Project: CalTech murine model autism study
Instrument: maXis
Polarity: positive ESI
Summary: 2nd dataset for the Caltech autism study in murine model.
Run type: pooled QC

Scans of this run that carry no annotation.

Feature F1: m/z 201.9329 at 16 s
   Peak m/z intensity %
   201.9325         100
   181.9793           2
   174.0241           2
   158.9248           3
   142.9452           2
   142.0517           3
   142.0244           3
   140.9063           2
   129.1391          11
   116.8907           2
   112.1132           2

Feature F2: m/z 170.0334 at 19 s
   Peak m/z intensity %
   170.0341         100
   167.0130           4
   160.0488           7
   153.0343           7
   152.0940           3
   152.0704           4
   152.0271          19
   151.0458           7
   142.0331           6
   128.0141           5
   124.0880           8

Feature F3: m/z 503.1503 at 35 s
   Peak m/z intensity %
   334.0484           6
   322.0776          32
   304.0627          12
   286.0538          13
   276.0725           9
   240.0485          12
   204.0205           5
   194.0410          10
   183.0871           6
   182.0801         100
   165.0546          28
   150.0575           7
   136.0765          18
   123.0488           8

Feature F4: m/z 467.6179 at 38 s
   Peak m/z intensity %
   409.0815          17
   355.0713          32
   323.0791          41
   322.0776         100
   307.0853          49
   304.0638          34
   276.0736          24
   253.0738          16
   240.0505          17
   231.0429          33
   212.0549          49
   194.0470          26
   177.0295          20
   130.0513          34

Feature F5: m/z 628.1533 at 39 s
   Peak m/z intensity %
   613.1577          62
   327.0806          23
   323.0844          16
   322.0760          99
   306.1085          29
   305.0981         100
   304.0609          30
   286.0534          15
   231.0406          16
   212.0532          18
   194.0461          15
   158.0462          19
   148.0604          56
   130.0500          22

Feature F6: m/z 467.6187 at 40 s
   Peak m/z intensity %
   394.0091          16
   355.0785          16
   323.0723          15
   322.0746         100
   307.0797          22
   304.0609          19
   276.0764          32
   258.0607          22
   235.0204          14
   231.0433          41
   212.0549          17
   194.0443          28
   176.0345          14
   130.0551          22

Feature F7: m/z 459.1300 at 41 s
   Peak m/z intensity %
   355.0762          16
   308.0873           8
   307.0903          14
   305.1029          26
   261.0219           8
   231.0431          41
   185.0368          17
   181.9205           9
   181.0597           9
   162.0223           9
   158.0450          16
   148.0611         100
   130.0530          27
   102.0548          12

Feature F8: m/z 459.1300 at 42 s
   Peak m/z intensity %
   355.0711          50
   323.7198          15
   307.0823          30
   305.0946          57
   265.0281          17
   235.0201          23
   231.0380          33
   209.0043          18
   206.0650          15
   177.0274          14
   160.0090          19
   148.0592         100
   130.0472          48
    88.0414          21

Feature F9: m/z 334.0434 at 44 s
   Peak m/z intensity %
   334.0418         100
   272.9351          13
   270.9845          13
   258.9810          28
   231.0388          17
   229.0149          13
   188.0617          16
   167.0246          19
   160.0384          14
   149.0616          13
   136.0640          18
   130.0507          17
   100.0203          12
    84.0450          16

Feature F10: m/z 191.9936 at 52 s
   Peak m/z intensity %
   174.9705          18
   171.9757          11
   170.0669         100
   167.0193          11
   164.9787           9
   162.9675          18
   150.9689          50
   144.9574          16
   142.9549          11
   139.0209          11
   137.0678           9
   131.9758          19
   116.9625          12
    98.9747          10

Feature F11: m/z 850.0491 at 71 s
   Peak m/z intensity %
   850.0440          31
   808.9955          15
   807.9999         100
   807.9288          17
   676.9911          11
   675.9832          16
   638.6915           9
   601.7783          10
   563.9722          12
   451.9678          10
   423.4447          14
   340.9156          10
   218.8260          15
   152.0539          13

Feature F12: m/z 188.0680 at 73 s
   Peak m/z intensity %
   188.0689         100
   183.0173          24
   181.0299          19
   173.1270          16
   164.9711           8
   159.9689          27
   158.9954          12
   152.9994          15
   145.9962          13
   142.0838          15
   141.9608          32
   141.0652          11
   136.9551          10
   134.9936           8

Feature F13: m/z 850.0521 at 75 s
   Peak m/z intensity %
   850.0474          43
   808.9966          22
   807.9995         100
   707.3323           8
   696.8901           7
   684.9233           7
   675.9808           9
   563.9613           6
   545.9698           6
   417.8353           5
   350.9746           5
   334.1240           6
   248.9182           8
   186.9536           7

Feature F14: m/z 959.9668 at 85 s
   Peak m/z intensity %
   959.9651         100
   958.0005          11
   921.9900          11
   921.3855           8
   742.3469           7
   734.6895          10
   698.9253           8
   693.9482           6
   655.9706           7
   647.7178           7
   637.7480           6
   558.8661           7
   431.8423           7
   275.1229           8

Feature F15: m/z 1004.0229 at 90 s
   Peak m/z intensity %
   944.9894          14
   943.9941         100
   772.2617           7
   757.9385          10
   743.8459          10
   684.3895           6
   670.5770           6
   617.2227           6
   482.1361           7
   316.8497          10
   206.0650           6
   150.9727           7
    84.0843           6
    83.0631           9

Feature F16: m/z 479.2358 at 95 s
   Peak m/z intensity %
   479.2389         100
   473.5671           6
   473.2306           5
   464.0756           4
   388.0995           3
   327.9173           3
   314.1461           3
   258.1110           4
   252.0712           6
   239.1454           4
   189.0847           4
   162.0720           4
   134.0443           8
   129.1049           4

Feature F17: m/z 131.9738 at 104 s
   Peak m/z intensity %
   131.9736          54
   117.0583          71
   116.0541          66
   115.0539          85
   107.0036         100
    93.8813          34
    86.0985          63

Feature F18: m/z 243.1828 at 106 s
   Peak m/z intensity %
   243.1823         100
   231.1116          11
   227.1070           9
   202.1090          11
   177.9775           9
   177.0059           9
   165.1107          11
   159.0125           9
   155.9809          13
   143.0886           9
   141.9590          10
   129.0890           9
   123.1158          13
   102.0909          33

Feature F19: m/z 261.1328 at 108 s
   Peak m/z intensity %
   261.1361         100
   244.1171           6
   243.1385           9
   235.0541           5
   198.1119           8
   195.0214           9
   191.0271           5
   177.0056          10
   158.9939           7
   132.1009          43
   130.0361           5
    86.0970          11
    85.0643           5
    84.0453           7

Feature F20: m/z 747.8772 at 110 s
   Peak m/z intensity %
   747.8799         100
   745.4067           6
   745.3608           6
   744.7490           7
   507.7496          19
   507.2477          27
   410.2062           8
   399.4596           6
   199.1000           8
   186.1250           6
   185.1291          13
   157.1358          11
   143.0861           7
   129.1009          10

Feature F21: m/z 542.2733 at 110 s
   Peak m/z intensity %
   542.2797         100
   537.7627          16
   534.1897          11
   507.5001          31
   507.2572          16
   498.4908          38
   356.2018          13
   354.1882          12
   298.1026          13
   227.1057          15
   155.0804          16
   134.0441          12
   129.1043          19
   127.0833          23

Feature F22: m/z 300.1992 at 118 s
   Peak m/z intensity %
   300.1972         100
   216.1237           9
   202.1069           6
   194.1421           2
   193.1386          52
   151.1309           2
   128.1096           3
   123.1156          10
   102.0916           9
    81.0661           2

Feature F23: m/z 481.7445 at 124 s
   Peak m/z intensity %
   480.1737          41
   479.4273          18
   351.1191          39
   341.1834          23
   316.1624          27
   315.1666          33
   279.1661          19
   247.1248          28
   226.1543          19
   177.0573          18
   157.0573          23
   156.0072          31
   129.0991          33
    86.0970         100

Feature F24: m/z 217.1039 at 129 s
   Peak m/z intensity %
   217.1035         100
   199.0284           5
   192.9681           9
   180.1370           6
   176.0200           7
   173.9876          13
   173.0252           7
   172.0702           8
   155.9707           7
   150.9695          15
   140.0025           6
   133.9233           7
   131.9730           7
    80.9473           8

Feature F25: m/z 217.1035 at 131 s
   Peak m/z intensity %
   217.1041         100
   196.0110           6
   191.9979          10
   187.0917           6
   175.1063           9
   173.9849          24
   173.0935           6
   170.9108           6
   151.9360           5
   150.9689          10
   137.0285           6
   121.0636           7
    98.9784           7
    95.0133           7

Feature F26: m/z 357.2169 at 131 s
   Peak m/z intensity %
   357.2156         100
   292.0276           9
   272.7134           9
   263.1602          13
   250.1535          95
   220.0966           9
   216.1267          25
   202.1066          37
   184.1357           9
   150.8658          12
   143.0948          31
   124.1202          12
   123.1156           9
   115.0384          14

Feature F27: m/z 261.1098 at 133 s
   Peak m/z intensity %
   261.1119         100
   237.1092           7
   228.0861          11
   227.0840           8
   219.0936           9
   217.1428           5
   200.1306           8
   193.0126           7
   177.0085           8
   158.0032          12
    98.9740          35

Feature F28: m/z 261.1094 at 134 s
   Peak m/z intensity %
   261.1098         100
   250.0493           3
   245.1361           8
   241.0332           6
   220.0222           7
   218.0316           8
   217.0409           4
   195.0181           8
   179.1777           5
   158.9974           5
   152.9974           3
   150.9788           5
   134.9982           9
   131.0844           5

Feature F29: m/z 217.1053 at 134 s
   Peak m/z intensity %
   217.1052         100
   210.9891           7
   192.9845          10
   191.9935           6
   191.0365           6
   186.0524           6
   185.0127           8
   174.0896           6
   173.9835          10
   158.0093           7
   152.9910           9
   150.9720          14
   132.9551           8
   116.9549           7

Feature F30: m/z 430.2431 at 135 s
   Peak m/z intensity %
   430.2375         100
   396.4093          23
   364.8013          24
   313.8701          14
   298.2137          15
   269.0486          18
   254.8586          14
   244.0779          16
   231.0985          15
   229.1164          13
   216.1276          38
   159.0667          16
   123.1128          21
   117.0730          27
